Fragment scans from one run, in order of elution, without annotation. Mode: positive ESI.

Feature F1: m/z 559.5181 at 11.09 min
558.4426	7
559.3777	23
559.5173	100

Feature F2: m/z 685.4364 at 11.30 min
685.4358	100

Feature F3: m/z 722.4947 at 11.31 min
495.2679	7
496.2705	4
551.3296	11
552.3380	4
607.3915	9
663.4501	5
685.4351	100
686.4406	31

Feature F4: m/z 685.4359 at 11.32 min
685.4350	100

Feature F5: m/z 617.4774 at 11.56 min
477.9823	3
540.0108	16
558.0187	4
559.5184	100
560.5230	35
561.5236	6
615.5752	6

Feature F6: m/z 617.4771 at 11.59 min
393.9695	5
455.9932	3
477.9894	6
540.0081	11
559.5184	100
560.5239	44
561.5249	5
615.5778	6

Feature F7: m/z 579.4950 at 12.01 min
216.9237	8
226.9504	8
535.1886	5
576.4196	6
577.3912	11
579.4964	100

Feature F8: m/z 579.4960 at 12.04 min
218.9222	5
463.2649	4
577.3860	4
577.4238	6
579.4979	100

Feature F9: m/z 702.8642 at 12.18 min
90.9789	11
158.9650	31
226.9517	100
227.9556	3
291.9073	4
294.8672	4
294.9401	4
296.8645	4
362.9279	17
430.9131	6

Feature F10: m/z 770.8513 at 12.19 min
90.9747	8
158.9664	34
226.9510	100
227.9543	8
280.8960	8
306.8994	5
362.9228	23
430.9102	8
432.8395	7

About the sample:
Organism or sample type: Acinonyx jubatus
MS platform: maXis
Study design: Fecal metabolomes of captive cheetahs were profiled during a planned diet change, as part of a study of cheetah liver necrosis syndrome.
Preparation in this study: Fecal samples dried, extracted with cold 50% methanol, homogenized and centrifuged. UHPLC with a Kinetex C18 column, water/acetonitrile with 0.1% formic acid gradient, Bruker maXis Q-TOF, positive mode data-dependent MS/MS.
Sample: treatment: diet transition phase 2; method: C18 UHPLC, maXis Q-TOF, positive mode; extract: 50% methanol; material: feces
Title: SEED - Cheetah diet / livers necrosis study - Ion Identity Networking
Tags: cheetah, liver, diet, food, fecal
